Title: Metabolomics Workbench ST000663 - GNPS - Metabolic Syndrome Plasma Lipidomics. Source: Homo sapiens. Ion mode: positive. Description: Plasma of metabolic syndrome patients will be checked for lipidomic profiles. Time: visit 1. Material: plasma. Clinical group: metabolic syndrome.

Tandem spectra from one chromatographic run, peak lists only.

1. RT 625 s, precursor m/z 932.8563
102.1287 [0.55]; 932.8490 [1.00]

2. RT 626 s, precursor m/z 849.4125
549.4839 [0.43]; 550.4871 [0.08]; 551.4997 [0.46]; 552.5020 [0.08]; 575.4995 [1.00]; 576.5026 [0.21]; 577.5145 [0.31]; 578.5158 [0.07]; 603.5288 [0.09]

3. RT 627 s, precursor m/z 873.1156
287.2342 [0.04]; 313.2718 [0.10]; 549.4926 [0.05]; 551.4975 [0.45]; 573.4835 [0.34]; 575.4982 [1.00]; 577.5106 [0.30]; 599.4987 [0.74]; 601.5114 [0.30]; 603.5200 [0.05]; 605.5508 [0.09]; 837.7363 [0.04]; 855.7366 [0.37]; 869.9500 [0.04]

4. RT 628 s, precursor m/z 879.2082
265.2491 [0.04]; 575.4954 [0.13]; 576.5022 [0.24]; 577.5074 [0.79]; 578.5098 [0.96]; 579.5165 [1.00]; 580.5226 [0.71]; 581.5292 [0.41]; 601.5117 [0.13]; 602.5195 [0.19]; 603.5209 [0.58]; 604.5245 [0.84]; 605.5284 [0.60]; 606.5370 [0.09]; 607.5421 [0.07]; 843.7533 [0.04]; 861.7633 [0.22]

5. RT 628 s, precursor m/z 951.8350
313.2525 [0.10]; 339.2843 [0.10]; 577.5134 [0.23]; 578.5178 [0.32]; 602.5179 [0.08]; 603.5295 [0.47]; 604.5326 [0.78]; 629.5416 [0.13]; 630.5476 [0.23]; 649.5125 [0.13]; 650.5195 [0.26]; 651.5295 [0.37]; 652.5317 [0.83]; 653.5425 [0.13]; 654.5480 [0.33]; 677.5416 [0.10]; 678.5492 [0.24]; 934.7833 [1.00]

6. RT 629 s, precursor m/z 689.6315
147.1167 [0.05]; 369.3492 [0.75]; 370.3526 [1.00]

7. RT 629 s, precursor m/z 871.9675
369.3520 [0.20]; 370.3481 [0.11]; 553.5137 [0.14]; 572.5804 [1.00]; 574.4878 [0.25]; 574.5815 [0.56]; 575.4980 [0.11]; 576.5095 [0.32]; 597.4756 [0.14]; 600.5757 [0.11]; 600.6017 [0.27]; 602.5090 [0.32]; 784.5793 [0.39]; 784.6158 [0.08]; 853.7364 [0.13]; 854.7290 [0.19]; 854.8233 [0.17]; 854.8542 [0.13]

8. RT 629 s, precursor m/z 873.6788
263.2316 [0.06]; 264.2389 [0.04]; 573.4758 [0.20]; 574.4912 [0.04]; 575.5038 [1.00]; 576.5049 [0.15]; 577.5192 [0.59]; 578.5237 [0.09]; 599.5110 [0.07]; 600.4966 [0.09]; 601.5134 [0.80]; 601.5636 [0.09]; 602.5021 [0.04]; 603.5333 [0.25]; 856.7266 [0.05]

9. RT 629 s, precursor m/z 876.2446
263.2362 [0.03]; 575.5001 [0.48]; 576.5032 [0.94]; 577.5146 [0.44]; 578.5182 [0.87]; 601.5154 [0.44]; 602.5184 [1.00]; 603.5295 [0.06]; 604.5338 [0.13]; 858.7567 [0.15]

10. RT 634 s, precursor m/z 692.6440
369.3495 [0.47]; 370.3524 [1.00]; 371.3578 [0.61]

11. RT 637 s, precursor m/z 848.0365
548.4656 [0.36]; 549.4805 [0.70]; 550.4576 [0.14]; 550.4883 [0.67]; 551.5112 [0.31]; 566.5687 [0.09]; 573.4661 [0.24]; 573.5117 [0.14]; 574.4804 [1.00]; 575.5093 [0.40]; 576.5033 [0.16]; 576.5272 [0.16]; 601.5267 [0.15]; 602.5170 [0.24]; 760.5707 [0.49]; 830.6669 [0.48]; 830.7136 [0.17]; 830.8273 [0.76]

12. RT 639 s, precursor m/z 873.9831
573.4847 [0.13]; 573.4943 [0.16]; 574.4794 [0.36]; 574.5721 [0.22]; 574.5987 [0.34]; 575.4972 [0.45]; 576.5023 [1.00]; 576.5989 [0.10]; 577.5121 [0.17]; 600.4944 [0.71]; 600.6061 [0.22]; 602.5090 [0.37]; 603.5132 [0.17]; 786.5883 [0.59]; 855.6861 [0.08]; 856.7394 [0.45]; 856.8260 [0.30]; 856.8571 [0.16]

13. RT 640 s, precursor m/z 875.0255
575.4989 [0.97]; 577.5120 [0.81]; 601.5126 [1.00]; 603.5257 [0.16]; 857.7398 [0.08]; 857.7682 [0.04]

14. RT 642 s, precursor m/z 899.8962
233.2236 [0.07]; 243.2107 [0.20]; 247.2560 [0.09]; 369.3478 [1.00]; 577.5110 [0.13]; 578.5198 [0.29]; 599.4945 [0.24]; 599.5242 [0.10]; 600.4870 [0.17]; 600.5131 [0.11]; 600.6036 [0.22]; 600.6392 [0.14]; 601.5250 [0.21]; 602.5093 [0.40]; 602.5354 [0.16]; 604.5298 [0.14]; 812.5922 [0.16]; 882.7638 [0.08]

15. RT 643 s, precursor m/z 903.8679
578.5159 [0.04]; 601.5129 [0.27]; 602.5169 [0.51]; 603.5285 [0.61]; 604.5312 [1.00]; 605.5444 [0.24]; 606.5472 [0.44]; 630.5460 [0.07]; 886.7825 [0.15]

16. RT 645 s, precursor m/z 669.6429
369.3501 [0.25]; 370.3535 [0.86]; 371.3569 [1.00]; 372.3601 [0.41]

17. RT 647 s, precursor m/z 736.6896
88.0777 [0.08]; 88.1147 [1.00]; 175.1487 [0.06]; 194.9960 [0.12]; 243.2059 [0.06]; 369.3477 [0.46]; 431.2884 [0.18]; 701.5744 [0.35]; 719.5631 [0.10]; 719.5846 [0.34]; 720.0970 [0.03]; 736.6861 [0.64]

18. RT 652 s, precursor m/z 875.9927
313.2621 [0.05]; 575.4983 [0.32]; 576.5040 [1.00]; 577.5132 [0.42]; 578.5172 [0.93]; 579.2164 [0.04]; 579.5277 [0.04]; 601.5157 [0.47]; 602.5147 [0.89]; 603.5328 [0.16]; 604.5298 [0.13]; 788.6161 [0.13]; 858.7332 [0.10]; 858.7675 [0.08]; 858.8518 [0.04]; 858.8862 [0.03]

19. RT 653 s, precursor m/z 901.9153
339.2915 [0.06]; 600.6027 [0.05]; 601.5122 [0.53]; 602.5177 [1.00]; 602.5536 [0.07]; 602.6118 [0.37]; 603.5051 [0.05]; 603.5333 [0.26]; 603.5607 [0.06]; 604.5335 [0.65]; 604.6212 [0.04]; 628.5316 [0.09]; 841.7020 [0.07]; 883.7711 [0.14]; 884.7433 [0.13]; 884.7804 [0.11]; 884.8705 [0.12]; 884.8979 [0.04]

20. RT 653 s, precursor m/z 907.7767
577.5148 [0.11]; 578.5173 [0.21]; 579.5186 [0.04]; 603.5307 [0.07]; 604.5319 [0.32]; 605.5367 [0.65]; 606.5443 [0.94]; 607.5511 [1.00]; 608.5562 [0.83]; 609.5657 [0.05]; 610.5679 [0.04]; 633.5717 [0.12]; 634.5777 [0.22]; 890.8092 [0.07]

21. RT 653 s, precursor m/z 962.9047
74.0975 [0.01]; 88.1129 [0.06]; 102.1291 [0.24]; 369.3466 [0.01]; 579.5358 [0.01]; 601.5221 [0.01]; 623.4913 [0.01]; 679.5357 [0.01]; 679.5715 [0.01]; 681.5813 [0.02]; 829.7043 [0.01]; 880.7361 [0.01]; 944.8387 [0.01]; 945.7849 [0.03]; 945.8273 [0.01]; 959.7115 [0.01]; 962.8958 [1.00]

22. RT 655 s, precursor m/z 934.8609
601.5159 [0.01]; 603.5270 [0.05]; 604.5293 [0.11]; 605.5364 [0.10]; 606.5519 [0.01]; 607.5477 [0.01]; 608.5519 [0.01]; 629.5440 [0.01]; 631.5665 [0.05]; 632.5626 [0.04]; 633.5215 [0.01]; 633.5737 [0.08]; 634.5773 [0.17]; 635.5806 [0.17]; 636.5880 [0.02]; 637.5936 [0.03]; 917.8306 [0.01]; 934.8556 [1.00]

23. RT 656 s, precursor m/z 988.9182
88.1140 [0.04]; 102.1286 [0.23]; 643.5883 [0.01]; 691.5853 [0.01]; 907.5253 [0.01]; 971.7336 [0.02]; 971.8493 [0.02]; 985.7303 [0.01]; 988.9151 [1.00]

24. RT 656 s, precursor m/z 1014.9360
60.0865 [0.01]; 88.1095 [0.02]; 102.1288 [0.19]; 369.3427 [0.03]; 605.5392 [0.03]; 669.5833 [0.01]; 871.7546 [0.01]; 872.7800 [0.01]; 954.7519 [0.01]; 997.8260 [0.01]; 1014.9292 [1.00]

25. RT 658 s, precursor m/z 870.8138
184.0739 [0.04]; 571.4543 [0.09]; 573.4828 [0.08]; 575.5028 [0.08]; 579.5332 [0.85]; 580.5416 [0.07]; 581.5412 [0.39]; 582.5389 [0.62]; 583.5391 [0.21]; 583.5643 [0.12]; 597.4707 [0.16]; 599.4987 [0.09]; 750.5392 [0.04]; 750.5719 [0.06]; 750.6030 [0.08]; 783.5569 [0.10]; 853.6825 [0.04]; 870.8143 [1.00]

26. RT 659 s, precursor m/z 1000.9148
88.1114 [0.24]; 369.3451 [0.23]; 689.6486 [0.10]; 1000.9119 [1.00]

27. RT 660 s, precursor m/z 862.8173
563.5342 [0.92]; 565.5486 [0.15]; 575.4995 [0.05]; 577.5129 [0.18]; 589.5496 [1.00]; 591.5585 [0.04]; 603.5197 [0.04]; 845.7891 [0.16]; 862.8112 [0.67]

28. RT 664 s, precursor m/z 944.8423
165.0913 [0.05]; 441.3689 [0.07]; 575.4969 [0.03]; 591.4359 [0.03]; 601.5129 [0.06]; 603.5281 [0.06]; 645.5757 [0.15]; 647.5895 [0.10]; 671.5895 [0.03]; 857.7289 [0.85]; 944.8463 [1.00]

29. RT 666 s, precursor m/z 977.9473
88.1134 [1.00]; 89.1174 [0.09]

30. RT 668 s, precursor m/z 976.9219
59.0634 [0.01]; 88.1134 [0.13]; 102.1236 [0.01]; 627.5257 [0.01]; 631.5856 [0.01]; 677.6192 [0.01]; 679.5549 [0.01]; 703.5688 [0.01]; 937.7939 [0.01]; 937.8479 [0.01]; 941.6130 [0.01]; 941.6379 [0.01]; 959.7875 [0.01]; 959.8419 [0.01]; 976.9135 [1.00]

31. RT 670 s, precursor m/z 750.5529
88.1129 [0.28]; 750.5481 [1.00]

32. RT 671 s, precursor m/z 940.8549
369.3483 [0.03]; 593.5762 [0.04]; 601.5121 [0.06]; 601.5349 [0.01]; 603.5282 [0.05]; 619.5931 [0.02]; 627.4943 [0.02]; 639.5720 [0.05]; 641.5906 [0.06]; 643.6061 [0.16]; 645.6100 [0.11]; 667.5881 [0.07]; 669.5906 [0.04]; 669.6287 [0.01]; 923.8161 [0.08]; 923.8470 [0.03]; 923.8746 [0.02]; 940.8409 [1.00]

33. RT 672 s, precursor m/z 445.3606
97.1053 [0.07]; 102.1287 [0.02]; 103.1295 [0.02]; 139.0743 [0.15]; 139.0858 [0.02]; 149.1354 [0.10]; 165.0513 [0.06]; 177.0857 [0.09]; 263.2777 [0.11]; 277.3109 [0.03]; 384.9928 [0.10]; 445.3626 [1.00]

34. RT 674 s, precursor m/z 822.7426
184.0720 [0.08]; 369.3618 [0.06]; 523.4600 [0.16]; 533.4521 [0.01]; 549.4847 [0.30]; 551.4978 [0.06]; 565.5311 [0.02]; 576.5019 [0.04]; 577.5015 [0.04]; 577.5209 [0.08]; 577.5423 [0.04]; 586.3160 [0.02]; 762.5048 [0.07]; 763.4989 [0.03]; 778.5629 [0.03]; 805.7017 [0.04]; 822.7471 [1.00]

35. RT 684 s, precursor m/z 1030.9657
88.1124 [0.12]; 333.2767 [0.03]; 369.3513 [0.02]; 863.5709 [0.01]; 935.5638 [0.03]; 935.6106 [0.01]; 953.5571 [0.05]; 953.5908 [0.01]; 965.6125 [0.01]; 995.5957 [0.01]; 1013.6274 [0.02]; 1013.6660 [0.05]; 1013.8655 [0.03]; 1030.9602 [1.00]

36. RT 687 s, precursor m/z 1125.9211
429.3672 [1.00]; 431.3591 [0.07]; 445.3783 [0.05]; 826.7838 [0.04]

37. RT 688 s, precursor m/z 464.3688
74.0980 [1.00]; 88.1132 [0.24]; 147.0649 [0.23]; 149.0237 [0.14]; 149.0453 [0.22]; 181.0152 [0.25]; 223.0667 [0.45]; 271.0347 [0.17]; 341.0087 [0.46]; 343.0154 [0.32]; 360.0294 [0.20]; 362.8440 [0.16]; 429.3622 [0.13]; 431.0846 [0.33]; 435.3414 [0.17]; 447.1173 [0.37]; 447.1389 [0.18]; 464.3663 [0.90]

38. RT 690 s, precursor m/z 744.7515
153.1627 [0.04]; 184.0716 [0.08]; 279.2294 [0.03]; 298.2686 [0.03]; 335.3607 [0.03]; 347.3603 [0.04]; 433.4168 [0.04]; 447.4904 [0.46]; 464.5140 [0.07]; 517.4899 [0.06]; 603.5271 [0.12]; 615.6199 [0.03]; 629.6162 [0.16]; 726.5300 [0.03]; 727.5499 [0.09]; 727.7217 [1.00]; 744.7511 [0.73]

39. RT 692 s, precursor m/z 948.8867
369.3499 [0.07]; 535.4611 [0.01]; 537.4720 [0.02]; 549.4789 [0.04]; 563.4924 [0.02]; 563.5180 [0.01]; 577.5165 [0.10]; 591.5357 [0.02]; 647.5903 [0.01]; 649.5909 [0.27]; 651.5997 [0.18]; 663.6245 [0.03]; 675.6260 [0.16]; 677.6376 [0.06]; 689.6353 [0.03]; 691.6670 [0.01]; 931.8602 [0.03]; 948.8773 [1.00]

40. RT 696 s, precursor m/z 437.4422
88.1131 [0.42]; 98.9757 [0.05]; 149.0220 [0.19]; 256.9640 [1.00]; 274.9746 [0.26]; 276.1594 [0.14]; 288.9815 [0.06]; 316.9084 [0.11]; 335.0240 [0.06]; 350.3381 [0.06]; 377.1263 [0.12]; 377.1619 [0.07]; 377.1986 [0.07]; 377.2447 [0.15]; 392.2775 [0.10]; 420.2819 [0.05]; 420.3241 [0.21]; 420.3600 [0.05]

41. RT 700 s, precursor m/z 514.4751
88.1130 [1.00]; 116.1421 [0.32]; 271.9550 [0.10]; 437.3264 [0.25]; 514.4772 [0.67]

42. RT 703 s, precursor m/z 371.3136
59.0646 [0.14]; 88.1141 [0.07]; 89.1179 [0.05]; 129.0617 [0.07]; 164.9434 [0.04]; 166.9506 [0.09]; 184.9627 [0.06]; 192.9542 [0.08]; 206.9031 [0.04]; 233.0612 [0.09]; 268.2651 [0.04]; 268.9763 [1.00]; 269.0027 [0.09]; 311.0500 [0.23]; 326.0046 [0.18]; 329.0728 [0.05]; 355.0758 [0.19]

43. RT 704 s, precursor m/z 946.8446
88.1133 [0.11]; 367.3388 [0.07]; 369.3507 [0.48]; 543.4700 [0.08]; 561.4722 [0.08]; 561.4921 [0.09]; 577.5161 [0.27]; 601.5146 [0.07]; 605.5476 [0.06]; 623.5676 [0.15]; 647.5735 [0.37]; 647.6299 [0.79]; 649.5842 [0.96]; 651.6124 [0.08]; 673.6452 [1.00]; 929.8153 [0.12]; 929.8851 [0.13]; 929.9175 [0.06]

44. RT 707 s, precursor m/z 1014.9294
453.4275 [0.01]; 573.4945 [0.01]; 575.4980 [0.02]; 601.5133 [0.14]; 603.5272 [0.04]; 629.5434 [0.03]; 691.6452 [0.02]; 691.6746 [0.01]; 713.6320 [0.02]; 713.6535 [0.01]; 714.6406 [0.01]; 715.6548 [0.19]; 717.6660 [0.19]; 719.6871 [0.02]; 741.6667 [0.04]; 743.6876 [0.02]; 997.9149 [0.04]; 1014.9314 [1.00]

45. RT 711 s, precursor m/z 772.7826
83.0868 [0.04]; 97.0985 [0.04]; 111.1168 [0.03]; 184.0701 [0.17]; 279.2287 [0.05]; 298.2677 [0.03]; 475.5203 [0.54]; 487.5098 [0.03]; 492.5447 [0.08]; 571.6115 [0.03]; 755.7635 [1.00]; 772.7883 [0.85]

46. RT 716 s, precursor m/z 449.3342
59.0626 [0.73]; 102.1283 [0.04]; 217.0257 [0.02]; 279.0286 [0.04]; 286.9452 [0.03]; 328.9699 [0.07]; 328.9930 [0.04]; 344.8866 [0.02]; 345.0918 [0.06]; 346.9498 [0.02]; 360.9607 [0.02]; 364.0482 [0.02]; 388.9707 [0.02]; 388.9790 [0.04]; 389.0932 [0.02]; 389.1530 [0.04]; 414.3002 [0.04]; 449.3341 [1.00]

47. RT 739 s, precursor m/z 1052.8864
579.4361 [0.35]; 635.4980 [0.34]; 814.7119 [1.00]; 815.7178 [0.03]; 979.8031 [0.04]; 1035.8636 [0.23]; 1052.8899 [0.85]

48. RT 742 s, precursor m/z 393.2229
121.0263 [0.06]; 128.9552 [0.04]; 149.0235 [1.00]; 150.0259 [0.95]; 151.0271 [0.43]; 167.0343 [0.11]; 168.0357 [0.13]; 169.0342 [0.04]; 272.9344 [0.19]; 272.9478 [0.09]; 280.1570 [0.03]; 281.1631 [0.06]; 290.9489 [0.03]; 311.1234 [0.04]; 333.0194 [0.18]

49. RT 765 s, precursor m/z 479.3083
88.1127 [1.00]; 89.1164 [0.16]

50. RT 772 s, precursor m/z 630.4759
133.0856 [0.03]; 221.1443 [0.01]; 223.0647 [0.01]; 341.0123 [0.02]; 355.0688 [0.10]; 356.0641 [0.02]; 357.0650 [0.08]; 371.1016 [0.04]; 373.0978 [0.08]; 455.3387 [0.01]; 552.2941 [0.03]; 552.3182 [0.01]; 570.3041 [0.04]; 613.4270 [0.03]; 613.4467 [0.14]; 613.4735 [0.03]; 630.4743 [1.00]

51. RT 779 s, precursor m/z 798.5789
149.0224 [0.21]; 167.0337 [0.07]; 279.1571 [0.10]; 391.2815 [1.00]; 798.5707 [0.17]

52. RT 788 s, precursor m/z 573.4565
59.0632 [0.29]; 182.1947 [0.09]; 413.2657 [0.06]; 415.2714 [0.05]; 513.2361 [0.19]; 556.3473 [0.04]; 573.4628 [1.00]

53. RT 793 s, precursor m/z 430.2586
88.1131 [1.00]; 102.1268 [0.07]; 333.2936 [0.16]; 369.9334 [0.08]

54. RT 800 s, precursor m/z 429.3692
88.1136 [0.30]; 89.1157 [0.07]; 102.1293 [0.19]; 103.1337 [0.04]; 149.0947 [0.04]; 165.0907 [0.23]; 211.9660 [0.03]; 309.1751 [0.04]; 341.0160 [0.13]; 369.0091 [0.14]; 369.1967 [0.47]; 371.1580 [0.05]; 383.3275 [0.56]; 393.2173 [0.23]; 415.9336 [0.05]; 429.3706 [1.00]

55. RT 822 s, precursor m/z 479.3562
88.1132 [1.00]; 89.1164 [0.19]

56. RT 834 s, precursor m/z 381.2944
88.1138 [0.04]; 102.1287 [0.14]; 103.1309 [0.05]; 172.9396 [0.06]; 232.9870 [0.02]; 260.9573 [0.18]; 277.0008 [0.01]; 278.9644 [0.03]; 278.9753 [0.01]; 279.0854 [0.03]; 279.1047 [0.01]; 280.0971 [0.10]; 298.9493 [0.01]; 320.9475 [0.08]; 320.9995 [0.01]; 321.0146 [0.02]; 321.1032 [0.02]; 381.2970 [1.00]

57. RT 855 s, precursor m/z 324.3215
86.0982 [0.02]; 88.1134 [0.06]; 98.9770 [0.03]; 102.1285 [0.05]; 115.0756 [0.01]; 116.9686 [0.17]; 134.9776 [0.04]; 159.0312 [0.02]; 195.0350 [0.37]; 220.0917 [0.02]; 229.1426 [0.02]; 237.0819 [0.41]; 247.2415 [0.02]; 263.9835 [0.04]; 264.0761 [0.01]; 289.1970 [0.03]; 307.2632 [0.11]; 324.3251 [1.00]

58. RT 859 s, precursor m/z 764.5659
102.1283 [0.14]; 184.0761 [0.01]; 579.5316 [0.33]; 623.4922 [0.01]; 764.5638 [1.00]

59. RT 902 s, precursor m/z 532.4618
55.0210 [0.04]; 89.0069 [0.03]; 115.0212 [0.04]; 143.0157 [0.36]; 161.0266 [0.04]; 329.2131 [0.41]; 413.2842 [0.04]; 515.4095 [1.00]

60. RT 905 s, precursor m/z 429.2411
88.1136 [0.07]; 89.1180 [0.03]; 102.1297 [0.04]; 282.9796 [0.04]; 306.9270 [0.05]; 324.9251 [0.03]; 327.0439 [0.02]; 369.1891 [0.09]; 371.1564 [0.02]; 383.3337 [0.12]; 429.2383 [1.00]

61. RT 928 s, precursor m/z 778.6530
209.0108 [0.03]; 221.0468 [0.13]; 237.0413 [0.08]; 239.0576 [0.03]; 461.2910 [0.04]; 473.3257 [0.14]; 479.2991 [0.04]; 491.3381 [0.20]; 507.3354 [0.03]; 725.6095 [0.05]; 731.5740 [0.05]; 743.6169 [1.00]; 760.6279 [0.03]; 761.6243 [0.31]; 778.6518 [0.73]

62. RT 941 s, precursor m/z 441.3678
88.1125 [0.67]; 180.9803 [0.17]; 214.9528 [0.19]; 256.9979 [0.35]; 260.9651 [0.14]; 294.9847 [0.22]; 298.9502 [0.15]; 320.9765 [0.54]; 321.2029 [0.54]; 338.9330 [0.32]; 339.2215 [0.32]; 380.9383 [0.17]; 380.9593 [0.93]; 424.2531 [0.36]; 441.3700 [1.00]

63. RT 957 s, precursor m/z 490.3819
100.1126 [0.45]; 102.1316 [0.04]; 342.0087 [0.05]; 371.2438 [1.00]; 490.3818 [0.46]

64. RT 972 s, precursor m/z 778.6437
221.0469 [0.12]; 237.0428 [0.12]; 253.0380 [0.04]; 473.3242 [0.13]; 479.2996 [0.06]; 491.3389 [0.19]; 507.3204 [0.03]; 725.6061 [0.07]; 743.6155 [1.00]; 761.6285 [0.28]

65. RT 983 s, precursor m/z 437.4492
59.0628 [0.11]; 88.1132 [0.51]; 149.0229 [0.15]; 150.0256 [0.10]; 256.9633 [1.00]; 272.9734 [0.11]; 274.9725 [0.32]; 316.9857 [0.12]; 323.1219 [0.08]; 351.1113 [0.07]; 377.0517 [0.13]; 377.1875 [0.06]; 377.2012 [0.17]; 377.2491 [0.10]; 392.2881 [0.09]; 420.3168 [0.15]; 420.3426 [0.06]; 437.4444 [0.18]

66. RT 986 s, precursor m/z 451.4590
59.0626 [1.00]; 60.0668 [0.12]; 88.1133 [0.16]; 102.1286 [0.96]; 150.0274 [0.06]; 172.9414 [0.03]; 331.0245 [0.14]; 355.2782 [0.10]; 371.1587 [0.15]; 391.0930 [0.36]; 391.1709 [0.36]; 391.2177 [0.16]; 416.3173 [0.05]

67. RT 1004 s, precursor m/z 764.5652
102.1289 [0.13]; 579.5293 [0.29]; 764.5650 [1.00]

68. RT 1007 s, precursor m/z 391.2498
149.0235 [1.00]; 167.0337 [0.12]; 279.1584 [0.05]

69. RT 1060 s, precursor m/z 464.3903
73.0480 [0.04]; 74.0980 [1.00]; 88.1147 [0.17]; 102.1280 [0.08]; 117.0731 [0.05]; 149.0214 [0.20]; 149.0448 [0.10]; 181.0164 [0.05]; 223.0611 [0.11]; 341.0176 [0.18]; 343.0111 [0.44]; 382.3013 [0.05]; 429.0818 [0.28]; 431.0828 [0.26]; 447.1117 [0.56]; 447.1352 [0.08]; 447.3391 [0.08]

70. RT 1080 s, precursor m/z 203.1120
83.0006 [0.50]; 85.0146 [0.04]; 101.0090 [1.00]; 101.0391 [0.04]; 111.0034 [0.21]; 117.0610 [0.06]; 119.0166 [0.22]; 142.9360 [0.09]; 143.0184 [0.23]; 143.0539 [0.32]; 161.0252 [0.19]; 161.0669 [0.15]; 185.0489 [0.06]; 185.0844 [0.08]; 185.1267 [0.08]; 186.0773 [0.10]; 203.1102 [0.12]

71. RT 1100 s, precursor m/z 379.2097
149.0257 [0.06]; 154.9339 [0.05]; 172.9433 [0.11]; 196.9447 [0.09]; 214.9520 [1.00]; 216.9488 [0.06]; 230.9342 [0.04]; 232.9622 [0.27]; 256.9644 [0.27]; 256.9978 [0.10]; 258.9377 [0.06]; 258.9529 [0.10]; 258.9685 [0.11]; 274.9755 [0.14]; 275.0084 [0.11]; 276.9471 [0.10]; 290.9502 [0.05]; 318.9982 [0.05]

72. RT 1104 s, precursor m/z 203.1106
82.9993 [0.64]; 83.9986 [0.03]; 101.0092 [1.00]; 101.9799 [0.03]; 111.0030 [0.05]; 115.0528 [0.03]; 119.0208 [0.21]; 125.0260 [0.06]; 143.0200 [0.20]; 143.0557 [0.40]; 144.0561 [0.03]; 145.0584 [0.04]; 161.0277 [0.09]; 161.0647 [0.20]; 161.0840 [0.03]; 161.9671 [0.06]; 168.1101 [0.03]; 203.1101 [0.13]

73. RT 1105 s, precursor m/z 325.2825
83.0954 [0.03]; 98.9759 [0.03]; 100.1127 [0.04]; 116.9534 [0.02]; 163.1496 [0.02]; 177.0120 [0.06]; 180.1751 [0.22]; 208.1709 [0.29]; 219.0405 [0.03]; 220.9674 [0.02]; 221.0723 [0.03]; 226.1800 [0.06]; 265.0165 [0.04]; 280.0995 [0.03]; 280.1798 [0.02]; 308.1649 [0.07]; 308.2605 [0.22]; 325.2858 [1.00]

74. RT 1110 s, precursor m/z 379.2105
149.0233 [0.08]; 154.9324 [0.05]; 172.9421 [0.12]; 196.9424 [0.08]; 214.9531 [1.00]; 232.9639 [0.21]; 256.9621 [0.27]; 256.9991 [0.07]; 258.9540 [0.21]; 274.9736 [0.08]; 275.0103 [0.11]; 276.9703 [0.04]; 318.9629 [0.04]; 318.9984 [0.06]; 337.0089 [0.03]
